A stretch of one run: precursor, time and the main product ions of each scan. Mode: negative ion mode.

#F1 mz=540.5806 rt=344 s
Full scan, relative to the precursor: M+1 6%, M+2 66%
m/z,intensidade %
212.8511,100

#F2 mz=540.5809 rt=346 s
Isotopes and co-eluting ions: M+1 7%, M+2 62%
m/z,intensidade %
126.9054,100

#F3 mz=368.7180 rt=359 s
m/z,intensidade %
126.9050,100

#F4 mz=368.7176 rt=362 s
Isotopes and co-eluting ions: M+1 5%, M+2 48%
m/z,intensidade %
209.1581,100

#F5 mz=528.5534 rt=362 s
m/z,intensidade %
126.9059,100
242.8522,22

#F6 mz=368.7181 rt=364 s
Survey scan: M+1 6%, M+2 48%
m/z,intensidade %
287.7805,100

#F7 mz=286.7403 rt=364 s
m/z,intensidade %
156.9435,100

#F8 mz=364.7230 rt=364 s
m/z,intensidade %
222.9123,90
286.7984,100

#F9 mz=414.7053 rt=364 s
m/z,intensidade %
294.9065,100

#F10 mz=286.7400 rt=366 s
m/z,intensidade %
178.8996,95
206.9496,100

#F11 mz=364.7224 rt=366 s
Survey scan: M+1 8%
m/z,intensidade %
295.8899,100

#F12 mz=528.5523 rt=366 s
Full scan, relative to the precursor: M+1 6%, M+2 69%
m/z,intensidade %
320.9592,100

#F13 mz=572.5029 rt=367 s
m/z,intensidade %
126.9050,75
159.8344,7
206.8870,9
207.8187,4
208.8843,15
238.7543,5
250.7531,7
252.7523,11
252.8335,10
254.8293,4
284.7423,31
284.7958,20
286.7400,34
286.7943,38
288.7374,5
288.7891,14
318.7420,5
328.7396,6
328.7472,6
330.7449,35
332.7420,29
334.7417,5
334.7814,5
364.7224,22
366.7197,58
368.7171,32
410.6699,50
412.6675,100
412.7076,14
413.6685,8
414.6660,49
414.7073,22
416.6622,7
416.7006,6
570.5072,11
572.5052,23

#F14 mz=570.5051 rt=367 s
m/z,intensidade %
126.9057,68
206.8862,8
208.8858,3
236.7572,6
238.8358,4
248.7558,3
250.7526,12
250.8332,3
252.7528,6
284.7409,28
284.7948,23
286.7381,23
286.7930,24
318.7462,6
320.7395,4
328.7467,11
330.7425,33
332.7402,18
334.7246,6
364.7229,17
366.7209,33
368.7190,6
408.6718,17
410.6700,73
411.6776,9
412.6682,100
412.7005,9
413.3320,4
413.6714,6
414.6642,22
414.7061,5
443.6331,3
445.6354,5
446.9766,3
568.5079,7
570.5076,21

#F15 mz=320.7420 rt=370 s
m/z,intensidade %
221.1566,100

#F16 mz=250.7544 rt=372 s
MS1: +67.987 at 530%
m/z,intensidade %
162.9611,100

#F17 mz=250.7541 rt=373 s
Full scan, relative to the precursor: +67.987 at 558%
m/z,intensidade %
162.9608,57
188.9396,100

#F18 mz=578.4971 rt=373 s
m/z,intensidade %
126.9052,11
242.8320,4
252.7514,53
254.7506,100
288.7414,5
288.7932,5
322.7409,7
370.7138,3

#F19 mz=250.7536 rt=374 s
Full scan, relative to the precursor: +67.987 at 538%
m/z,intensidade %
188.9392,100
206.1525,33

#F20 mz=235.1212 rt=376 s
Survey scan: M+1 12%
m/z,intensidade %
177.0945,100
235.1191,87

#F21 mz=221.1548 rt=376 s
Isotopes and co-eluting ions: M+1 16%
m/z,intensidade %
221.1565,100

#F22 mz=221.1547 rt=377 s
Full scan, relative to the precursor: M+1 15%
m/z,intensidade %
221.1545,100

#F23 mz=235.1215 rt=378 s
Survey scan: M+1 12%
m/z,intensidade %
177.0933,51
235.1220,100

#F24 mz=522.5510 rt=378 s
m/z,intensidade %
250.7550,100
364.7126,100

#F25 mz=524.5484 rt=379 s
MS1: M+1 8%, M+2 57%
m/z,intensidade %
202.8821,69
240.7512,96
276.7538,67
364.7151,100

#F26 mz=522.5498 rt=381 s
m/z,intensidade %
126.9045,100
140.8679,68
238.7551,89

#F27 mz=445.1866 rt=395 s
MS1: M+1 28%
m/z,intensidade %
140.9374,100

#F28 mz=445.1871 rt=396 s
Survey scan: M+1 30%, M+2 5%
m/z,intensidade %
126.9041,100
279.1797,98

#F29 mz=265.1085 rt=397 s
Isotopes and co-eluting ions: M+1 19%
m/z,intensidade %
265.1468,100

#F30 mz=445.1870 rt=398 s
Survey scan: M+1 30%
m/z,intensidade %
126.9067,100

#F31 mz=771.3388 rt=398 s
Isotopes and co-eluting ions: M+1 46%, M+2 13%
m/z,intensidade %
115.0390,8
145.0497,24
235.0990,7
265.1090,100
265.1484,11
266.1129,13

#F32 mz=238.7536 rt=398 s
m/z,intensidade %
238.7546,100

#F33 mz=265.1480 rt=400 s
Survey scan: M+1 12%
m/z,intensidade %
169.0652,33
265.1468,100

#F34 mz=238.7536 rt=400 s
m/z,intensidade %
238.7550,100

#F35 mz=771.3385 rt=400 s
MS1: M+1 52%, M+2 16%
m/z,intensidade %
115.0411,12
119.0523,14
126.9036,10
145.0486,31
265.1093,100
265.1446,17
266.1139,16
283.1229,12
385.1654,9

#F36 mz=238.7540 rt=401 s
m/z,intensidade %
201.0413,41
221.0679,56
238.7519,100

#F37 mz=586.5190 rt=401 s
m/z,intensidade %
126.9049,100
427.8548,25

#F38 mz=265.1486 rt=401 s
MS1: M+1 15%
m/z,intensidade %
265.1489,100

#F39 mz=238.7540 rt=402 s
m/z,intensidade %
238.7539,100

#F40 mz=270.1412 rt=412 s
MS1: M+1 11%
m/z,intensidade %
270.1294,100

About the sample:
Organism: Asparagopsis taxiformis
Mass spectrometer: Bruker timsTOF
Material: gametophyte thalli
Time: Fall
Extract: crude extract
Sampling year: 2022
Sample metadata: site: Bat galim; temp: 26
Project: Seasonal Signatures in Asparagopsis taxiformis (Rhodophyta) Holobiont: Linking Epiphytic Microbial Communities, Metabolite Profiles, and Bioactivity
